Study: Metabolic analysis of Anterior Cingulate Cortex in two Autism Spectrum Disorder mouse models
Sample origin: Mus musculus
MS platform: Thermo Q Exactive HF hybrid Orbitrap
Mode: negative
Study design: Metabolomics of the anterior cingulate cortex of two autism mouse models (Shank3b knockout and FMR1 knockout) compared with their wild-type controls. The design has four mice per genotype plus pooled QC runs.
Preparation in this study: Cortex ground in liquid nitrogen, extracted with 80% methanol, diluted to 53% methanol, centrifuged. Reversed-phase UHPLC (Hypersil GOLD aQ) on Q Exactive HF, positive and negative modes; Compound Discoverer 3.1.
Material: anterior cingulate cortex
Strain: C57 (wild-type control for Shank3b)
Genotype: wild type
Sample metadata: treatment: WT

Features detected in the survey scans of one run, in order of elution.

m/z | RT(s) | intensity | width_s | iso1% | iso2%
435.1340 | 886 | 2.7e5 | 7 | - | -
130.0177 | 886 | 2.6e5 | 8 | - | -
930.4984 | 886 | 2.6e5 | 8 | - | -
141.9290 | 886 | 2.4e5 | 9 | - | -
1049.6815 | 887 | 9.1e5 | 4 | - | -
636.3510 | 887 | 6.9e5 | 6 | - | -
161.9361 | 887 | 4.7e5 | 11 | - | -
269.2490 | 887 | 4.1e5 | 5 | - | -
215.0106 | 887 | 3.5e5 | 10 | - | -
138.5874 | 888 | 1.0e6 | 5 | - | -
1245.9005 | 888 | 1.0e6 | 4 | 48 | -
530.3021 | 888 | 7.6e5 | 6 | - | -
138.5906 | 888 | 5.0e5 | 7 | - | -
832.5708 | 888 | 4.0e5 | 9 | - | -
433.1925 | 889 | 1.2e6 | 6 | - | -
641.4652 | 889 | 1.0e6 | 4 | - | -
823.6344 | 889 | 9.5e5 | 4 | - | -
411.2741 | 889 | 9.3e5 | 5 | - | -
1063.8161 | 889 | 9.2e5 | 7 | 46 | -
264.0351 | 889 | 6.3e5 | 7 | - | -
105.0176 | 889 | 5.3e5 | 7 | - | -
389.2512 | 889 | 4.2e5 | 8 | - | -
824.5832 | 889 | 4.0e5 | 5 | - | -
179.1083 | 889 | 2.9e5 | 11 | - | -
727.4509 | 890 | 5.6e5 | 4 | - | -
605.4647 | 890 | 5.6e5 | 4 | - | -
237.2225 | 890 | 5.0e5 | 4 | - | -
254.8168 | 890 | 4.9e5 | 4 | - | -
351.2214 | 890 | 4.9e5 | 4 | - | -
374.2773 | 890 | 4.7e5 | 7 | - | -
388.2549 | 890 | 3.9e5 | 8 | - | -
1165.1470 | 890 | 3.5e5 | 4 | - | -
145.0296 | 890 | 2.6e5 | 9 | - | -
627.4151 | 890 | 1.2e6 | 4 | - | -
305.3430 | 890 | 1.0e6 | 4 | - | -
417.2420 | 890 | 9.8e5 | 5 | - | -
375.2738 | 890 | 6.9e5 | 7 | - | -
258.0952 | 890 | 5.1e5 | 6 | - | -
444.2443 | 890 | 4.5e5 | 11 | - | -
190.0753 | 890 | 4.1e5 | 6 | - | -
881.6234 | 891 | 1.2e6 | 5 | 56 | 36
628.4143 | 891 | 1.2e6 | 6 | - | -
1062.8123 | 891 | 1.1e6 | 7 | - | -
433.3332 | 891 | 8.4e5 | 3 | - | -
629.4142 | 891 | 8.1e5 | 4 | - | -
1012.7966 | 891 | 7.4e5 | 6 | 83 | -
258.0898 | 891 | 6.2e5 | 3 | - | -
257.6691 | 891 | 6.0e5 | 4 | - | -
635.4569 | 891 | 4.3e5 | 6 | - | -
642.4690 | 891 | 3.6e5 | 7 | - | -
931.4990 | 891 | 3.2e5 | 10 | - | -
542.4666 | 891 | 9.5e5 | 5 | - | -
367.3592 | 891 | 4.6e5 | 14 | - | -
309.2425 | 891 | 1.2e6 | 8 | - | -
552.3324 | 891 | 7.1e5 | 4 | - | -
392.2353 | 891 | 3.4e5 | 4 | - | -
489.2784 | 891 | 3.2e5 | 3 | - | -
800.9354 | 892 | 3.4e5 | 5 | - | -
930.4966 | 892 | 3.3e5 | 5 | - | -
293.2495 | 893 | 1.1e6 | 3 | - | -
794.5727 | 893 | 7.8e5 | 12 | 53 | -
537.4905 | 893 | 4.6e5 | 5 | - | -
121.0299 | 893 | 3.2e5 | 4 | - | -
502.2948 | 893 | 3.0e5 | 3 | - | -
217.8544 | 893 | 2.8e5 | 3 | - | -
130.0177 | 893 | 2.8e5 | 3 | - | -
343.1414 | 894 | 5.5e5 | 4 | - | -
596.3578 | 894 | 1.2e6 | 5 | - | -
325.2755 | 894 | 5.3e5 | 4 | - | -
271.2283 | 894 | 4.6e5 | 4 | - | -
203.9465 | 894 | 3.1e5 | 4 | - | -
131.0140 | 894 | 3.1e5 | 16 | - | -
729.3856 | 895 | 9.6e5 | 6 | - | -
566.3475 | 895 | 9.3e5 | 5 | - | -
652.2938 | 895 | 8.1e5 | 5 | - | -
1088.8276 | 895 | 6.2e5 | 7 | 81 | -
384.3125 | 896 | 8.3e5 | 5 | - | -
568.4823 | 896 | 6.9e5 | 5 | - | -
1039.8160 | 896 | 5.8e5 | 6 | - | -
556.3188 | 896 | 5.2e5 | 5 | - | -
680.4457 | 897 | 1.2e6 | 5 | 50 | -
679.4466 | 897 | 1.0e6 | 5 | - | -
901.6811 | 897 | 1.0e6 | 5 | - | -
606.5479 | 897 | 9.0e5 | 4 | - | -
630.3791 | 897 | 8.1e5 | 5 | - | -
377.2362 | 897 | 5.2e5 | 7 | - | -
754.4687 | 897 | 5.1e5 | 6 | - | -
204.0907 | 897 | 4.5e5 | 30 | - | -
836.5408 | 897 | 3.6e5 | 8 | - | -
154.3672 | 897 | 3.2e5 | 4 | - | -
401.2896 | 898 | 9.8e5 | 6 | - | -
696.3746 | 898 | 8.4e5 | 5 | - | -
661.4725 | 898 | 4.7e5 | 5 | - | -
921.6538 | 898 | 3.3e5 | 5 | - | -
143.1081 | 898 | 3.0e5 | 9 | - | -
342.2709 | 898 | 1.1e6 | 7 | - | -
284.5580 | 898 | 9.1e5 | 5 | - | -
391.2534 | 898 | 8.3e5 | 6 | - | -
277.9966 | 898 | 8.0e5 | 6 | - | -
594.3432 | 898 | 5.8e5 | 6 | - | -
1038.8122 | 898 | 5.7e5 | 6 | - | -
282.0294 | 898 | 5.5e5 | 5 | - | -
280.4719 | 898 | 5.3e5 | 5 | - | -
276.0544 | 898 | 5.3e5 | 9 | - | -
631.4809 | 898 | 4.6e5 | 4 | - | -
390.2687 | 899 | 9.2e5 | 5 | - | -
608.3226 | 899 | 6.7e5 | 6 | - | -
753.4672 | 899 | 5.0e5 | 7 | - | -
611.5267 | 899 | 1.2e6 | 3 | - | -
174.9516 | 899 | 8.5e5 | 7 | - | -
459.2952 | 899 | 8.1e5 | 6 | - | -
613.5216 | 899 | 7.2e5 | 4 | - | -
191.0715 | 899 | 6.7e5 | 12 | - | -
414.2694 | 899 | 1.2e6 | 4 | - | -
635.5038 | 899 | 1.1e6 | 4 | - | -
667.4810 | 899 | 9.3e5 | 5 | - | -
243.9584 | 899 | 5.0e5 | 5 | - | -
216.0388 | 899 | 4.8e5 | 5 | - | -
442.2841 | 899 | 3.5e5 | 3 | - | -
222.0230 | 899 | 2.8e5 | 24 | - | -
117.9195 | 900 | 9.5e5 | 44 | - | -
153.0159 | 900 | 9.1e5 | 6 | - | -
232.0476 | 900 | 8.9e5 | 7 | - | -
244.9550 | 900 | 8.2e5 | 6 | - | -
306.0461 | 900 | 7.8e5 | 19 | - | -
413.2687 | 900 | 7.8e5 | 3 | - | -
233.0433 | 900 | 7.3e5 | 8 | - | -
131.9448 | 900 | 6.6e5 | 18 | - | -
152.0196 | 900 | 6.0e5 | 4 | - | -
305.0493 | 900 | 6.0e5 | 5 | - | -
260.0462 | 900 | 5.4e5 | 6 | - | -
511.3054 | 900 | 5.1e5 | 5 | - | -
231.0506 | 900 | 5.0e5 | 4 | - | -
114.9345 | 900 | 5.0e5 | 21 | - | -
218.9588 | 900 | 4.8e5 | 11 | - | -
115.9434 | 900 | 4.6e5 | 17 | - | -
176.0204 | 900 | 4.4e5 | 5 | - | -
307.0431 | 900 | 4.4e5 | 5 | - | -
264.0342 | 900 | 4.1e5 | 6 | - | -
229.9427 | 900 | 3.4e5 | 5 | - | -
194.0308 | 900 | 3.2e5 | 5 | - | -
235.0390 | 900 | 3.1e5 | 5 | - | -
647.3308 | 900 | 2.9e5 | 4 | - | -
380.1916 | 900 | 2.9e5 | 4 | - | -
143.9255 | 900 | 2.7e5 | 4 | - | -
724.5310 | 900 | 2.3e5 | 8 | - | -
201.8594 | 901 | 4.8e5 | 6 | - | -
141.9290 | 901 | 4.5e5 | 28 | - | -
641.2401 | 901 | 4.4e5 | 7 | 44 | -
230.9392 | 901 | 4.3e5 | 5 | - | -
546.2826 | 901 | 4.1e5 | 5 | - | -
195.0269 | 901 | 3.9e5 | 4 | - | -
230.8698 | 901 | 3.8e5 | 6 | - | -
133.0097 | 901 | 3.7e5 | 5 | - | -
132.0133 | 901 | 3.3e5 | 5 | - | -
190.0753 | 901 | 3.3e5 | 10 | - | -
177.0167 | 901 | 3.0e5 | 5 | - | -
223.0193 | 901 | 2.7e5 | 21 | - | -
421.1187 | 901 | 2.1e5 | 4 | - | -
531.2312 | 902 | 8.2e5 | 8 | 42 | -
580.3266 | 902 | 6.1e5 | 5 | - | -
115.8985 | 902 | 4.9e5 | 18 | - | -
676.3847 | 902 | 2.3e5 | 13 | - | -
115.9260 | 902 | 2.2e5 | 11 | - | -
101.9245 | 902 | 1.7e5 | 19 | - | -
457.2264 | 902 | 1.4e5 | 4 | - | -
736.4061 | 903 | 2.6e5 | 7 | - | -
758.3369 | 903 | 2.5e5 | 7 | 58 | -
323.1887 | 903 | 1.7e5 | 35 | - | -
603.1617 | 903 | 1.6e5 | 5 | - | -
257.2401 | 903 | 1.2e5 | 17 | - | -
399.1705 | 903 | 1.1e5 | 16 | - | -
485.2258 | 904 | 3.3e5 | 10 | - | -
568.3631 | 904 | 3.3e5 | 7 | - | -
634.3380 | 904 | 2.4e5 | 7 | - | -
319.2648 | 904 | 2.0e5 | 5 | - | -
182.9791 | 904 | 1.5e5 | 15 | - | -
456.2278 | 904 | 1.5e5 | 6 | - | -
322.1954 | 904 | 1.2e5 | 35 | - | -
437.2687 | 905 | 4.8e5 | 7 | 23 | -
606.3796 | 905 | 4.3e5 | 7 | 35 | -
665.3949 | 905 | 1.2e5 | 4 | - | -
453.2905 | 906 | 8.6e5 | 6 | 27 | -
620.3587 | 906 | 2.0e5 | 9 | 40 | -
931.4939 | 906 | 1.3e5 | 14 | - | -
363.2403 | 906 | 1.2e5 | 15 | - | -
606.4292 | 906 | 1.0e5 | 7 | - | -
409.2458 | 907 | 7.6e5 | 18 | 27 | -
415.3079 | 907 | 4.2e5 | 6 | 29 | -
413.2895 | 907 | 1.6e5 | 6 | - | -
464.3160 | 907 | 1.3e5 | 5 | - | -
325.2759 | 907 | 1.3e5 | 5 | - | -
778.5990 | 907 | 1.0e5 | 15 | - | -
744.5575 | 908 | 9.5e5 | 13 | 47 | 15
596.3588 | 908 | 8.5e5 | 7 | 33 | -
497.3166 | 908 | 5.1e5 | 6 | 25 | -
610.3757 | 908 | 3.1e5 | 7 | 28 | -
652.3859 | 908 | 2.5e5 | 6 | - | -
778.5616 | 908 | 1.7e5 | 14 | - | -
389.2687 | 908 | 1.4e5 | 5 | - | -
